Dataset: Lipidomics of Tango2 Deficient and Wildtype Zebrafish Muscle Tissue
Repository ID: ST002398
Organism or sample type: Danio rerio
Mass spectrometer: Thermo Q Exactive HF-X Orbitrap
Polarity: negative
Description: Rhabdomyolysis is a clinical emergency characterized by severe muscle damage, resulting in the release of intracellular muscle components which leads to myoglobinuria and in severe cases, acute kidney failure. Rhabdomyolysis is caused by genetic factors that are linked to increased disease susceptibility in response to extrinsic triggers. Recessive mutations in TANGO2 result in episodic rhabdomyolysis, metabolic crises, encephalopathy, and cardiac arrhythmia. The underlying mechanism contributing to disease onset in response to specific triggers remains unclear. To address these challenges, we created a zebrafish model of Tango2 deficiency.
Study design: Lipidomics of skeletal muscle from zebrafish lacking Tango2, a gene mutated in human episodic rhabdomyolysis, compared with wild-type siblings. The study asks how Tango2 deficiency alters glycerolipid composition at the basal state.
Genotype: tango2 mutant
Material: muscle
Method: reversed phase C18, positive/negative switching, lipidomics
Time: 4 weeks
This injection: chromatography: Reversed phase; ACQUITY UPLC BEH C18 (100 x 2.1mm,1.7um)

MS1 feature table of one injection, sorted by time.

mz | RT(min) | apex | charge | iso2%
741.474 | 8.41 | 9.1e5 | - | -
701.586 | 8.41 | 3.9e5 | - | -
679.591 | 8.41 | 3.8e5 | - | -
618.479 | 8.44 | 3.1e6 | 1 | -
712.494 | 8.44 | 2.7e6 | 1 | -
1662.061 | 8.44 | 2.1e6 | 1 | 71
1776.128 | 8.44 | 8.2e5 | 1 | -
391.000 | 8.44 | 3.8e5 | - | -
591.538 | 8.44 | 2.8e5 | - | -
931.537 | 8.46 | 2.1e6 | 1 | -
1727.119 | 8.46 | 6.5e5 | - | -
1676.096 | 8.46 | 5.5e5 | - | -
846.082 | 8.46 | 2.8e5 | - | -
440.997 | 8.46 | 2.2e5 | - | -
860.547 | 8.48 | 1.9e6 | - | -
852.484 | 8.48 | 1.5e6 | 1 | -
1538.029 | 8.48 | 1.0e6 | 1 | -
888.533 | 8.48 | 6.8e5 | - | -
722.480 | 8.48 | 6.5e5 | - | -
819.520 | 8.48 | 5.3e5 | - | -
836.548 | 8.48 | 4.5e5 | - | -
696.465 | 8.48 | 4.0e5 | - | -
628.043 | 8.48 | 3.8e5 | - | -
566.525 | 8.48 | 3.7e5 | - | -
309.174 | 8.48 | 3.6e5 | - | -
361.009 | 8.48 | 3.5e5 | - | -
521.021 | 8.48 | 2.8e5 | - | -
810.535 | 8.50 | 2.6e6 | 1 | -
842.536 | 8.50 | 2.2e6 | 1 | -
1684.060 | 8.50 | 5.4e5 | - | -
681.047 | 8.50 | 4.6e5 | - | -
1678.106 | 8.50 | 4.1e5 | - | -
805.489 | 8.50 | 4.0e5 | - | -
737.586 | 8.50 | 3.9e5 | - | -
1682.051 | 8.50 | 3.6e5 | - | -
332.997 | 8.50 | 3.0e5 | - | -
216.989 | 8.50 | 2.8e5 | - | -
1652.096 | 8.53 | 2.2e6 | 1 | 58
1602.076 | 8.53 | 1.4e6 | 1 | 50
916.536 | 8.53 | 1.1e6 | 1 | -
586.453 | 8.53 | 7.3e5 | - | -
745.485 | 8.53 | 7.3e5 | - | -
661.581 | 8.53 | 3.2e5 | - | -
1564.045 | 8.53 | 3.2e5 | - | -
367.035 | 8.53 | 2.7e5 | - | -
387.025 | 8.53 | 2.7e5 | - | -
434.026 | 8.53 | 2.6e5 | - | -
814.542 | 8.55 | 2.5e6 | 1 | -
708.463 | 8.55 | 1.4e6 | 1 | -
893.522 | 8.55 | 1.3e6 | - | -
1685.070 | 8.55 | 9.1e5 | 1 | -
742.483 | 8.55 | 9.0e5 | - | -
579.536 | 8.55 | 7.4e5 | - | -
1659.054 | 8.55 | 5.1e5 | - | -
1465.975 | 8.57 | 7.6e5 | - | -
621.548 | 8.57 | 6.8e5 | - | -
577.521 | 8.59 | 2.4e6 | 1 | -
892.469 | 8.59 | 9.2e5 | - | -
451.019 | 8.59 | 4.4e5 | - | -
1692.008 | 8.62 | 2.6e6 | 1 | 59
1588.042 | 8.62 | 2.3e6 | 1 | -
1717.035 | 8.62 | 1.3e6 | 1 | -
980.440 | 8.62 | 1.0e6 | 1 | 65
559.037 | 8.62 | 8.1e5 | - | -
964.469 | 8.62 | 7.9e5 | - | -
1739.017 | 8.62 | 6.3e5 | - | -
605.553 | 8.62 | 4.2e5 | - | -
886.523 | 8.64 | 3.1e6 | 1 | -
1021.445 | 8.64 | 2.5e6 | 1 | 37
327.234 | 8.64 | 1.8e6 | - | -
934.437 | 8.64 | 1.6e6 | - | -
745.612 | 8.64 | 1.6e6 | - | -
218.878 | 8.64 | 1.4e6 | - | -
834.088 | 8.64 | 1.3e6 | - | -
1677.041 | 8.64 | 1.0e6 | - | -
524.279 | 8.64 | 9.4e5 | - | -
1600.043 | 8.64 | 8.7e5 | 1 | -
983.446 | 8.64 | 8.0e5 | - | -
948.493 | 8.64 | 6.5e5 | - | -
595.533 | 8.64 | 6.3e5 | - | -
918.476 | 8.64 | 6.2e5 | - | -
1663.075 | 8.64 | 5.0e5 | - | -
218.883 | 8.66 | 2.4e6 | - | -
806.538 | 8.66 | 1.8e6 | 1 | -
1688.076 | 8.66 | 1.6e6 | 1 | 84
1612.043 | 8.66 | 1.4e6 | 1 | -
979.438 | 8.66 | 9.3e5 | - | -
642.478 | 8.66 | 9.2e5 | - | -
1037.677 | 8.66 | 7.4e5 | - | -
1714.091 | 8.66 | 7.0e5 | - | -
725.644 | 8.66 | 6.3e5 | - | -
347.012 | 8.66 | 5.9e5 | - | -
411.006 | 8.66 | 4.6e5 | - | -
311.169 | 8.66 | 4.0e5 | - | -
763.511 | 8.68 | 1.8e6 | - | -
1646.026 | 8.68 | 1.2e6 | 1 | -
277.217 | 8.68 | 4.0e5 | - | -
223.028 | 8.68 | 4.0e5 | - | -
1604.094 | 8.70 | 3.0e6 | 1 | 73
1590.055 | 8.70 | 2.4e6 | - | -
814.512 | 8.70 | 1.7e6 | - | -
892.535 | 8.70 | 1.3e6 | - | -
721.483 | 8.70 | 1.3e6 | - | -
1665.076 | 8.70 | 8.0e5 | - | -
609.548 | 8.70 | 5.9e5 | - | -
391.000 | 8.70 | 5.1e5 | - | -
1628.091 | 8.73 | 1.3e6 | 1 | -
830.501 | 8.73 | 9.9e5 | - | -
862.622 | 8.73 | 9.1e5 | - | -
816.517 | 8.73 | 6.8e5 | - | -
754.470 | 8.73 | 4.4e5 | - | -
279.233 | 8.73 | 4.4e5 | - | -
906.531 | 8.75 | 3.3e6 | - | -
1637.067 | 8.75 | 1.5e6 | - | -
1540.043 | 8.75 | 1.4e6 | 1 | 38
856.554 | 8.75 | 1.2e6 | - | -
735.584 | 8.75 | 5.0e5 | - | -
710.479 | 8.77 | 3.3e6 | 1 | -
916.575 | 8.77 | 2.6e6 | 1 | 23
1661.069 | 8.77 | 1.1e6 | 1 | -
1564.045 | 8.77 | 9.8e5 | 1 | -
843.506 | 8.77 | 9.8e5 | 1 | -
819.505 | 8.77 | 8.1e5 | - | -
900.574 | 8.79 | 3.2e6 | - | -
750.510 | 8.79 | 2.8e6 | 1 | -
793.509 | 8.79 | 2.3e6 | 1 | -
861.549 | 8.79 | 1.7e6 | - | -
925.509 | 8.79 | 1.1e6 | - | -
828.483 | 8.79 | 7.6e5 | - | -
781.488 | 8.79 | 7.4e5 | - | -
878.556 | 8.79 | 7.4e5 | - | -
998.448 | 8.79 | 6.8e5 | - | -
521.495 | 8.81 | 2.3e6 | 1 | -
236.996 | 8.81 | 4.6e5 | - | -
560.042 | 8.81 | 3.2e5 | - | -
301.688 | 8.84 | 4.7e5 | - | -
609.035 | 8.84 | 3.8e5 | - | -
782.538 | 8.86 | 1.1e6 | - | -
662.478 | 8.86 | 6.7e5 | - | -
1679.114 | 8.86 | 6.4e5 | - | -
591.538 | 8.86 | 5.1e5 | - | -
715.614 | 8.86 | 3.9e5 | - | -
942.552 | 8.88 | 1.4e6 | 1 | -
891.554 | 8.88 | 1.3e6 | - | -
635.564 | 8.88 | 8.5e5 | - | -
722.508 | 8.88 | 6.5e5 | - | -
695.467 | 8.88 | 5.6e5 | - | -
864.534 | 8.90 | 2.0e6 | 1 | 64
1640.074 | 8.90 | 2.0e6 | 1 | -
1680.127 | 8.90 | 1.3e6 | 1 | -
832.554 | 8.90 | 7.6e5 | - | -
1550.103 | 8.90 | 5.8e5 | - | -
523.511 | 8.90 | 4.7e5 | - | -
325.185 | 8.90 | 4.6e5 | - | -
700.493 | 8.90 | 3.7e5 | - | -
823.074 | 8.90 | 3.3e5 | - | -
501.016 | 8.90 | 3.1e5 | - | -
1654.112 | 8.92 | 2.9e6 | 1 | 74
768.499 | 8.92 | 2.5e6 | - | -
734.478 | 8.92 | 2.4e6 | - | -
593.124 | 8.92 | 1.9e6 | - | -
1566.062 | 8.92 | 1.9e6 | - | -
594.125 | 8.92 | 1.3e6 | 1 | -
1568.071 | 8.92 | 9.9e5 | - | -
1552.061 | 8.92 | 9.7e5 | 1 | -
893.581 | 8.92 | 6.3e5 | - | -
819.081 | 8.92 | 5.4e5 | - | -
683.048 | 8.92 | 5.3e5 | - | -
451.019 | 8.92 | 4.1e5 | - | -
223.028 | 8.92 | 3.3e5 | - | -
1590.058 | 8.95 | 2.6e6 | 1 | -
630.479 | 8.95 | 2.2e6 | 1 | -
1578.077 | 8.95 | 2.1e6 | 1 | -
1666.092 | 8.95 | 2.1e6 | 1 | 63
1711.086 | 8.95 | 1.2e6 | 1 | 48
1643.098 | 8.95 | 1.2e6 | 1 | 46
1354.791 | 8.95 | 8.2e5 | - | -
1737.105 | 8.95 | 7.1e5 | 1 | -
549.527 | 8.95 | 4.1e5 | - | -
367.018 | 8.95 | 3.6e5 | - | -
511.474 | 8.95 | 3.4e5 | - | -
471.025 | 8.95 | 3.4e5 | - | -
904.576 | 8.97 | 3.1e6 | 1 | -
1616.078 | 8.97 | 2.9e6 | 1 | 52
854.559 | 8.97 | 2.7e6 | 1 | -
748.519 | 8.97 | 2.2e6 | 1 | -
551.506 | 8.97 | 1.9e6 | - | -
844.554 | 8.97 | 1.3e6 | - | -
1661.074 | 8.97 | 1.2e6 | 1 | 68
688.494 | 8.97 | 1.2e6 | 1 | -
1517.050 | 8.97 | 9.3e5 | - | -
600.469 | 8.97 | 9.3e5 | - | -
1542.056 | 8.97 | 6.4e5 | - | -
381.134 | 8.97 | 5.7e5 | - | -
369.338 | 8.97 | 5.2e5 | - | -
1649.065 | 8.97 | 4.6e5 | - | -
431.012 | 8.97 | 3.4e5 | - | -
1604.093 | 8.99 | 2.6e6 | 1 | 56
686.524 | 8.99 | 1.4e6 | 1 | -
780.484 | 8.99 | 1.3e6 | - | -
